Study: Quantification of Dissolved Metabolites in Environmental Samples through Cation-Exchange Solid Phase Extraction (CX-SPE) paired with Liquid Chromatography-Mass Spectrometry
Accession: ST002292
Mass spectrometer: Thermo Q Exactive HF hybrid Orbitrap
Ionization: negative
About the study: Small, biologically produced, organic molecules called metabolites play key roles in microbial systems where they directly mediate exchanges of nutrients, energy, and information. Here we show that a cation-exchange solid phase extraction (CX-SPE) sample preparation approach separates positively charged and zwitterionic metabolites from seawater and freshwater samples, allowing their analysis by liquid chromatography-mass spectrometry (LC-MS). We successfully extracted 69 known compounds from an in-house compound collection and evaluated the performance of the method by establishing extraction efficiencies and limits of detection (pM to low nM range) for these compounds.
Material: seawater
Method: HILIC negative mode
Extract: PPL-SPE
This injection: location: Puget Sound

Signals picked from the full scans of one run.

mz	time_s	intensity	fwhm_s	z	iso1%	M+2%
121.059	258	5.6e4	20	-	-	-
266.116	258	5.2e4	10	-	-	-
125.899	258	5.1e4	10	-	-	-
218.068	258	5.1e4	19	-	-	-
141.055	258	4.8e4	13	-	-	-
232.925	260	1.2e5	37	-	-	-
189.040	260	5.6e4	35	-	-	-
247.061	260	4.2e4	9	-	-	-
183.029	260	4.5e4	23	-	-	-
140.985	261	4.9e4	23	-	-	-
131.070	262	8.3e4	75	-	-	-
94.997	262	4.4e4	38	-	-	-
61.010	265	4.7e4	11	-	-	-
286.912	266	8.4e4	57	-	-	-
122.035	267	2.8e5	8	-	-	-
66.009	267	2.8e5	13	-	-	-
108.019	267	1.4e5	12	-	-	-
141.000	267	1.3e5	20	-	-	-
167.053	267	1.2e5	32	-	-	-
61.003	267	6.9e4	10	-	-	-
110.071	267	6.6e4	30	-	-	-
193.073	267	5.3e4	14	-	-	-
255.088	267	4.9e4	21	-	-	-
61.115	268	1.1e5	8	-	-	-
288.909	268	5.1e4	46	-	-	-
97.028	269	5.4e4	17	-	-	-
94.004	270	4.4e4	8	-	-	-
61.998	272	7.2e4	22	-	-	-
211.073	272	7.0e4	22	-	-	-
147.030	272	6.4e4	37	-	-	-
96.969	272	4.4e4	29	-	-	-
179.057	273	5.6e4	21	-	-	-
127.039	273	4.9e4	47	-	-	-
217.108	273	4.4e4	18	-	-	-
245.103	274	4.4e4	7	-	-	-
205.050	275	4.7e4	7	-	-	-
316.739	276	2.1e5	8	-	-	-
96.984	276	2.1e5	181	-	-	-
188.905	276	9.9e4	10	-	-	-
215.837	276	7.6e4	11	-	-	-
300.871	276	6.5e4	10	-	-	-
175.026	276	6.3e4	29	-	-	-
144.974	276	5.7e4	16	-	-	-
159.030	276	5.3e4	35	-	-	-
328.156	276	4.7e4	24	-	-	-
261.097	277	2.7e5	37	-	-	-
226.801	277	8.8e4	12	-	-	-
233.155	277	5.4e4	8	-	-	-
61.002	278	1.3e5	6	-	-	-
224.803	278	1.1e5	16	-	-	-
318.738	278	8.8e4	8	-	-	-
273.077	278	6.0e4	16	-	-	-
235.953	279	1.6e5	15	-	-	-
227.081	279	7.5e4	25	-	-	-
378.146	279	5.5e4	17	-	-	-
178.054	279	4.9e4	28	-	-	-
215.082	279	4.8e4	25	-	-	-
254.104	279	4.6e4	14	-	-	-
146.965	280	2.0e5	12	-	-	-
133.065	280	6.2e4	28	-	-	-
61.017	283	2.5e5	11	-	-	-
63.991	283	8.1e4	21	-	-	-
241.072	283	4.8e4	32	-	-	-
313.931	284	9.7e4	15	-	-	-
212.133	284	6.7e4	44	-	-	-
148.070	284	5.4e4	32	-	-	-
226.181	284	4.7e4	5	-	-	-
151.039	285	4.4e4	65	-	-	-
178.081	286	2.6e5	26	-	-	-
167.053	286	1.5e5	11	-	-	-
185.154	286	4.8e4	34	-	-	-
123.067	288	1.7e5	7	-	-	-
61.115	288	1.4e5	6	-	-	-
79.029	288	1.3e5	5	-	-	-
158.072	288	1.1e5	8	-	-	-
76.987	288	9.6e4	9	-	-	-
187.073	288	9.5e4	8	-	-	-
178.062	288	8.1e4	8	-	-	-
138.030	288	8.0e4	10	-	-	-
119.035	288	7.5e4	7	-	-	-
241.084	288	7.0e4	7	-	-	-
146.046	288	5.9e4	7	-	-	-
211.278	288	4.9e4	18	-	-	-
176.094	288	4.4e4	8	-	-	-
181.051	288	4.3e4	7	-	-	-
186.078	289	3.5e5	9	-	-	-
90.009	289	3.1e5	5	-	-	-
65.997	289	3.0e5	6	-	-	-
175.062	289	3.0e5	6	-	-	-
107.024	289	3.0e5	6	-	-	-
108.056	289	2.9e5	7	-	-	-
177.078	289	2.8e5	9	-	-	-
144.056	289	2.6e5	6	-	-	-
96.056	289	2.6e5	6	-	-	-
93.008	289	2.5e5	5	-	-	-
138.066	289	2.5e5	8	-	-	-
172.062	289	2.4e5	6	-	-	-
108.019	289	2.4e5	5	-	-	-
67.029	289	2.4e5	9	-	-	-
97.040	289	2.3e5	8	-	-	-
